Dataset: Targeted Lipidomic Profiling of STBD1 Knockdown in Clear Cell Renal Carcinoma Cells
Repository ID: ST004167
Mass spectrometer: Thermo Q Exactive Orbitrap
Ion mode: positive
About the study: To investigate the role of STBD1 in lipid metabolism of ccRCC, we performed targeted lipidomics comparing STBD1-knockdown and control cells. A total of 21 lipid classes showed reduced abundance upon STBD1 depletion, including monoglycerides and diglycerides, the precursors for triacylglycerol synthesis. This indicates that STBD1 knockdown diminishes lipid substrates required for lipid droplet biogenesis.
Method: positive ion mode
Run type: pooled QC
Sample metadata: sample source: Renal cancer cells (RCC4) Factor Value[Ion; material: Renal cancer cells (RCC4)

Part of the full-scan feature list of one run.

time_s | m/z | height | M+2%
876 | 264.199 | 8.1e4 | -
876 | 570.548 | 7.7e4 | -
876 | 392.288 | 7.3e4 | -
876 | 220.934 | 6.5e4 | -
876 | 258.279 | 6.0e4 | -
876 | 576.419 | 4.9e4 | -
876 | 243.942 | 4.4e4 | -
878 | 972.772 | 1.5e5 | -
878 | 977.727 | 1.3e5 | -
878 | 278.893 | 1.2e5 | -
878 | 600.468 | 7.4e4 | -
878 | 858.730 | 7.4e4 | -
878 | 218.920 | 6.2e4 | -
878 | 414.868 | 4.9e4 | -
878 | 265.003 | 4.8e4 | -
878 | 453.398 | 4.0e4 | -
878 | 854.708 | 4.0e4 | -
878 | 251.164 | 3.7e4 | -
878 | 327.201 | 3.6e4 | -
880 | 675.590 | 3.8e5 | -
880 | 701.605 | 2.4e5 | -
880 | 250.178 | 6.1e4 | -
880 | 239.225 | 6.0e4 | -
881 | 727.622 | 1.8e5 | -
881 | 722.667 | 5.0e4 | -
883 | 962.801 | 9.6e4 | -
883 | 578.624 | 7.1e4 | -
885 | 926.759 | 7.5e4 | 23
885 | 605.551 | 4.4e4 | -
885 | 859.664 | 3.7e4 | -
886 | 988.817 | 7.8e4 | -
886 | 765.616 | 3.9e4 | -
888 | 900.743 | 3.6e5 | 18
888 | 777.745 | 2.3e5 | -
888 | 874.727 | 1.3e5 | 19
888 | 666.677 | 1.2e5 | -
888 | 688.658 | 9.9e4 | -
888 | 755.763 | 7.3e4 | -
888 | 758.701 | 5.6e4 | -
888 | 712.646 | 4.6e4 | -
890 | 922.725 | 5.7e4 | 25
890 | 717.602 | 4.5e4 | -
891 | 636.667 | 2.5e5 | -
891 | 658.648 | 1.1e5 | -
891 | 710.703 | 4.7e4 | -
891 | 732.685 | 4.3e4 | -
893 | 882.735 | 1.2e5 | -
893 | 903.663 | 7.6e4 | -
893 | 887.690 | 7.3e4 | -
895 | 678.677 | 4.1e5 | -
895 | 660.666 | 3.9e5 | -
895 | 858.696 | 2.3e5 | 19
895 | 880.678 | 6.9e4 | -
895 | 716.632 | 5.8e4 | -
895 | 902.659 | 5.1e4 | -
896 | 847.665 | 2.5e5 | 17
896 | 1070.314 | 1.2e5 | -
896 | 616.652 | 9.6e4 | -
896 | 863.639 | 6.4e4 | -
896 | 692.599 | 6.4e4 | -
896 | 473.265 | 3.6e4 | -
901 | 1054.049 | 4.6e4 | -
903 | 527.528 | 1.6e5 | -
903 | 769.632 | 7.4e4 | -
903 | 686.440 | 7.2e4 | -
903 | 514.521 | 5.2e4 | -
903 | 731.617 | 5.1e4 | -
903 | 1030.821 | 4.7e4 | -
903 | 249.185 | 3.7e4 | -
904 | 1129.187 | 7.0e5 | -
904 | 1143.331 | 4.8e5 | 55
904 | 1129.421 | 4.5e5 | 65
904 | 1142.330 | 3.8e5 | -
904 | 1112.290 | 2.2e5 | -
904 | 1129.484 | 2.0e5 | -
904 | 842.709 | 1.9e5 | -
904 | 1149.241 | 1.4e5 | -
904 | 294.952 | 1.4e5 | -
904 | 282.074 | 1.3e5 | -
904 | 751.562 | 9.7e4 | -
904 | 984.799 | 8.5e4 | -
904 | 1010.816 | 7.7e4 | -
904 | 766.581 | 7.4e4 | -
904 | 488.395 | 6.3e4 | -
904 | 873.680 | 6.2e4 | -
904 | 283.175 | 5.8e4 | -
904 | 834.240 | 5.3e4 | -
904 | 868.725 | 5.2e4 | -
904 | 488.301 | 4.4e4 | -
904 | 311.257 | 4.3e4 | -
904 | 788.617 | 4.2e4 | -
904 | 624.847 | 3.7e4 | -
904 | 844.713 | 3.6e4 | -
906 | 1169.341 | 7.6e5 | 110
906 | 764.575 | 5.7e5 | -
906 | 1113.290 | 5.5e5 | 64
906 | 579.619 | 5.0e5 | -
906 | 1127.316 | 2.6e5 | -
906 | 282.324 | 1.1e5 | -
906 | 271.226 | 8.0e4 | -
906 | 536.166 | 6.2e4 | -
906 | 281.826 | 5.4e4 | -
906 | 285.206 | 5.0e4 | -
906 | 439.382 | 4.7e4 | -
906 | 795.648 | 4.5e4 | -
906 | 644.494 | 4.5e4 | -
906 | 709.516 | 4.3e4 | -
906 | 556.860 | 4.3e4 | -
906 | 257.175 | 4.1e4 | -
906 | 690.506 | 4.1e4 | -
906 | 234.221 | 4.0e4 | -
906 | 265.180 | 4.0e4 | -
906 | 294.939 | 4.0e4 | -
906 | 546.400 | 3.7e4 | -
906 | 541.451 | 3.6e4 | -
908 | 510.511 | 1.4e5 | -
908 | 547.472 | 6.1e4 | -
908 | 440.217 | 5.9e4 | -
908 | 1422.948 | 5.0e4 | -
908 | 432.238 | 3.9e4 | -
908 | 692.523 | 3.9e4 | -
908 | 528.532 | 3.8e4 | -
909 | 680.692 | 3.1e5 | -
909 | 772.715 | 9.8e4 | -
909 | 1019.012 | 6.4e4 | -
909 | 752.677 | 4.7e4 | -
909 | 511.013 | 3.6e4 | -
911 | 724.718 | 1.2e5 | -
911 | 746.700 | 1.0e5 | -
913 | 1443.008 | 7.0e4 | 30
913 | 1447.963 | 6.1e4 | 43
913 | 1426.986 | 5.4e4 | -
914 | 861.680 | 2.4e5 | -
914 | 856.724 | 1.9e5 | -
914 | 744.685 | 6.8e4 | -
914 | 883.741 | 6.7e4 | -
914 | 714.675 | 5.8e4 | -
914 | 877.654 | 4.9e4 | -
916 | 1005.759 | 5.4e4 | -
917 | 1469.023 | 6.4e4 | 34
917 | 887.695 | 5.2e4 | -
917 | 1453.002 | 4.8e4 | -
917 | 1474.983 | 4.7e4 | -
917 | 473.265 | 4.7e4 | -
919 | 729.637 | 2.5e5 | -
921 | 755.653 | 1.2e5 | -
921 | 778.692 | 4.8e4 | -
921 | 783.648 | 4.4e4 | -
922 | 703.621 | 1.5e5 | -
924 | 587.504 | 3.7e4 | -
926 | 908.748 | 5.9e5 | -
926 | 907.729 | 5.3e5 | -
926 | 901.647 | 5.3e5 | -
926 | 740.676 | 3.7e5 | -
926 | 922.766 | 3.2e5 | -
926 | 936.780 | 1.1e5 | -
926 | 577.424 | 9.7e4 | -
926 | 293.211 | 6.0e4 | -
926 | 285.242 | 5.5e4 | -
926 | 686.202 | 5.2e4 | -
926 | 568.566 | 4.2e4 | -
926 | 318.300 | 4.1e4 | -
926 | 537.523 | 4.0e4 | -
926 | 304.300 | 3.9e4 | -
926 | 1469.937 | 3.9e4 | -
926 | 388.254 | 3.9e4 | -
926 | 211.169 | 3.7e4 | -
927 | 1243.362 | 6.4e5 | -
927 | 1204.478 | 5.4e5 | -
927 | 1187.309 | 5.2e5 | 81
927 | 1201.338 | 4.9e5 | -
927 | 269.211 | 4.3e5 | -
927 | 766.692 | 3.6e5 | -
927 | 1218.350 | 2.7e5 | -
927 | 1216.351 | 2.7e5 | -
927 | 745.632 | 2.1e5 | -
927 | 301.078 | 2.0e5 | -
927 | 355.069 | 1.5e5 | -
927 | 416.215 | 1.1e5 | -
927 | 311.221 | 9.5e4 | -
927 | 903.762 | 9.2e4 | -
927 | 1375.964 | 7.1e4 | -
927 | 279.159 | 7.0e4 | -
927 | 804.708 | 6.5e4 | -
927 | 949.725 | 6.2e4 | -
927 | 1392.991 | 6.1e4 | -
927 | 281.247 | 5.7e4 | -
927 | 341.232 | 4.7e4 | -
927 | 243.123 | 4.5e4 | -
927 | 380.337 | 4.2e4 | -
929 | 771.647 | 3.3e5 | -
929 | 1423.963 | 1.8e5 | 56
929 | 928.773 | 1.1e5 | -
929 | 902.757 | 1.0e5 | -
929 | 1445.942 | 7.8e4 | -
929 | 944.770 | 5.9e4 | -
929 | 625.520 | 4.0e4 | -
929 | 927.729 | 4.0e4 | -
929 | 918.755 | 3.6e4 | -
930 | 575.504 | 6.3e5 | -
930 | 870.740 | 3.4e5 | 21
930 | 1445.023 | 3.2e5 | 37
930 | 875.695 | 3.2e5 | -
930 | 1427.996 | 2.7e5 | 45
930 | 1449.978 | 2.5e5 | 44
930 | 1419.006 | 1.9e5 | 46
930 | 1401.982 | 1.8e5 | -
930 | 1472.961 | 1.2e5 | -
930 | 1493.943 | 1.0e5 | -
930 | 897.755 | 6.8e4 | -
930 | 847.680 | 5.2e4 | -
932 | 792.708 | 2.6e5 | -
932 | 797.663 | 2.3e5 | -
932 | 573.488 | 1.1e5 | -
932 | 842.724 | 6.6e4 | -
934 | 1497.974 | 1.1e5 | -
934 | 1068.877 | 1.0e5 | -
934 | 1012.832 | 7.4e4 | -
934 | 1519.957 | 6.9e4 | 53
934 | 1032.858 | 5.0e4 | -
934 | 1479.008 | 4.7e4 | -
934 | 428.385 | 3.7e4 | -
934 | 529.038 | 3.6e4 | -
935 | 694.614 | 3.4e5 | -
935 | 1471.039 | 3.3e5 | 41
935 | 1475.994 | 2.6e5 | -
935 | 1454.012 | 2.4e5 | 45
935 | 884.755 | 1.8e5 | -
935 | 599.504 | 1.2e5 | -
935 | 1058.873 | 6.7e4 | -
935 | 911.769 | 6.1e4 | -
937 | 970.786 | 1.7e5 | -
937 | 759.647 | 1.2e5 | -
937 | 975.742 | 1.1e5 | -
937 | 997.803 | 7.6e4 | -
937 | 729.621 | 7.2e4 | -
937 | 367.336 | 6.4e4 | -
937 | 473.265 | 6.1e4 | -
937 | 385.348 | 6.0e4 | -
939 | 818.724 | 2.2e5 | -
939 | 823.679 | 1.9e5 | 19
939 | 1497.054 | 6.6e4 | -
939 | 1437.978 | 4.9e4 | -
939 | 1503.011 | 4.2e4 | -
940 | 868.740 | 1.9e5 | -
940 | 849.694 | 1.8e5 | -
940 | 889.711 | 1.7e5 | -
940 | 873.695 | 1.6e5 | -
942 | 561.558 | 5.6e5 | -
942 | 894.754 | 3.3e5 | -
942 | 899.711 | 2.4e5 | -
942 | 925.725 | 1.9e5 | -
942 | 754.692 | 1.9e5 | -
942 | 1442.013 | 7.7e4 | -
942 | 1434.024 | 5.6e4 | -
942 | 298.246 | 4.9e4 | -
942 | 229.143 | 4.4e4 | -
942 | 1486.980 | 3.9e4 | -
942 | 265.180 | 3.8e4 | -
943 | 1318.380 | 8.0e5 | 81
943 | 1317.378 | 5.7e5 | -
943 | 1261.323 | 4.8e5 | -
943 | 780.708 | 3.1e5 | -
943 | 1292.375 | 3.0e5 | -
943 | 920.769 | 2.2e5 | -
943 | 785.663 | 2.2e5 | -
943 | 1290.363 | 2.2e5 | -
943 | 1293.362 | 2.0e5 | -
943 | 369.351 | 1.9e5 | -
943 | 728.617 | 1.8e5 | -
943 | 885.758 | 1.3e5 | -
943 | 1463.993 | 1.3e5 | -
943 | 519.530 | 1.1e5 | -
943 | 256.263 | 8.5e4 | -
943 | 802.857 | 8.3e4 | -
943 | 1498.056 | 7.0e4 | -
943 | 283.263 | 6.1e4 | -
943 | 665.461 | 5.0e4 | -
943 | 753.613 | 5.0e4 | -
943 | 724.666 | 4.9e4 | -
943 | 980.280 | 4.8e4 | -
943 | 485.468 | 4.3e4 | -
943 | 239.200 | 3.7e4 | -
945 | 903.727 | 2.9e5 | 21
945 | 811.678 | 1.9e5 | -
945 | 526.432 | 1.5e5 | -
945 | 516.332 | 7.2e4 | -
945 | 488.301 | 5.7e4 | -
945 | 283.190 | 5.3e4 | -
945 | 474.285 | 5.3e4 | -
945 | 267.232 | 4.9e4 | -
945 | 610.185 | 4.6e4 | -
945 | 249.185 | 4.6e4 | -
945 | 541.450 | 3.8e4 | -
945 | 311.258 | 3.6e4 | -
945 | 233.153 | 3.6e4 | -
945 | 672.526 | 3.6e4 | -
947 | 806.723 | 2.6e5 | -
947 | 946.787 | 2.6e5 | -
947 | 951.741 | 1.5e5 | -
947 | 887.710 | 3.7e4 | -
948 | 972.800 | 2.3e5 | -
948 | 1473.975 | 1.8e5 | -
948 | 1404.000 | 1.6e5 | -
948 | 1425.978 | 1.4e5 | -
948 | 977.758 | 1.3e5 | -
948 | 1495.957 | 1.2e5 | -
948 | 1001.022 | 4.1e4 | -
950 | 1473.054 | 7.9e5 | 43
950 | 1456.028 | 7.2e5 | 40
950 | 827.869 | 6.7e5 | 14
950 | 1447.039 | 6.6e5 | 35
950 | 1430.012 | 5.5e5 | 44
950 | 1478.009 | 4.5e5 | 48
950 | 1451.994 | 4.2e5 | -
950 | 899.774 | 2.6e5 | -
950 | 1499.990 | 2.0e5 | -
950 | 1421.024 | 1.7e5 | 40
950 | 1521.974 | 1.1e5 | -
950 | 576.418 | 6.4e4 | -
950 | 694.539 | 5.2e4 | -
950 | 966.843 | 4.0e4 | -
950 | 1554.921 | 3.6e4 | -
951 | 870.755 | 7.1e5 | -
951 | 875.711 | 3.2e5 | -
951 | 844.739 | 2.8e5 | -
951 | 832.739 | 1.6e5 | -
951 | 858.756 | 1.3e5 | -
951 | 837.695 | 9.5e4 | -
951 | 863.710 | 7.0e4 | -
951 | 954.838 | 6.5e4 | -
951 | 940.820 | 6.4e4 | -
951 | 1581.932 | 3.8e4 | -
953 | 757.668 | 7.5e4 | -
955 | 1070.893 | 4.3e5 | -
955 | 836.770 | 3.0e5 | -
955 | 815.652 | 2.8e5 | -
955 | 1048.912 | 2.6e5 | -
955 | 549.488 | 2.4e5 | -
955 | 523.472 | 2.4e5 | -
955 | 878.817 | 2.0e5 | -
955 | 627.535 | 1.7e5 | -
955 | 908.770 | 8.8e4 | -
955 | 934.785 | 8.3e4 | -
955 | 1031.905 | 7.0e4 | -
955 | 1483.046 | 6.0e4 | -
956 | 1096.909 | 4.4e5 | -
956 | 765.578 | 2.4e5 | -
956 | 589.520 | 2.3e5 | -
956 | 1074.927 | 2.1e5 | -
956 | 789.855 | 1.9e5 | -
956 | 904.832 | 1.7e5 | -
956 | 864.801 | 1.7e5 | -
956 | 521.456 | 1.4e5 | -
956 | 998.817 | 1.3e5 | -
956 | 1461.056 | 1.2e5 | 59
956 | 1499.069 | 1.1e5 | -
956 | 512.416 | 1.1e5 | -
956 | 1003.773 | 9.4e4 | -
956 | 1444.025 | 8.3e4 | -
956 | 890.816 | 8.2e4 | -
956 | 237.221 | 7.2e4 | -
956 | 284.294 | 5.5e4 | -
956 | 685.551 | 4.8e4 | -
956 | 299.221 | 4.4e4 | -
958 | 1359.368 | 6.8e5 | -
958 | 1392.401 | 6.2e5 | 103
958 | 901.725 | 4.5e5 | -
958 | 1391.402 | 4.3e5 | -
958 | 841.669 | 2.1e5 | -
958 | 1024.832 | 1.0e5 | -
958 | 468.390 | 1.0e5 | -
958 | 917.700 | 9.8e4 | -
958 | 1466.008 | 9.8e4 | -
958 | 272.969 | 6.4e4 | -
958 | 680.480 | 5.8e4 | -
958 | 207.174 | 4.1e4 | -
958 | 217.107 | 3.6e4 | -
959 | 867.684 | 1.5e5 | -
959 | 241.216 | 6.1e4 | -
959 | 547.472 | 5.5e4 | -
959 | 313.237 | 5.5e4 | -
959 | 280.235 | 4.7e4 | -
959 | 215.128 | 4.1e4 | -
961 | 913.790 | 1.2e5 | -
961 | 930.791 | 9.2e4 | -
961 | 930.847 | 9.2e4 | -
961 | 211.132 | 3.7e4 | -
963 | 714.619 | 6.1e5 | -
963 | 884.771 | 2.0e5 | -
963 | 338.092 | 1.2e5 | -
963 | 915.742 | 1.1e5 | 77
963 | 893.700 | 9.7e4 | -
963 | 889.807 | 7.5e4 | -
964 | 1406.012 | 3.6e5 | 41
964 | 1423.039 | 3.4e5 | 40
964 | 1432.027 | 3.3e5 | 34
964 | 910.786 | 2.8e5 | -
964 | 1454.008 | 2.0e5 | -
964 | 936.802 | 1.9e5 | -
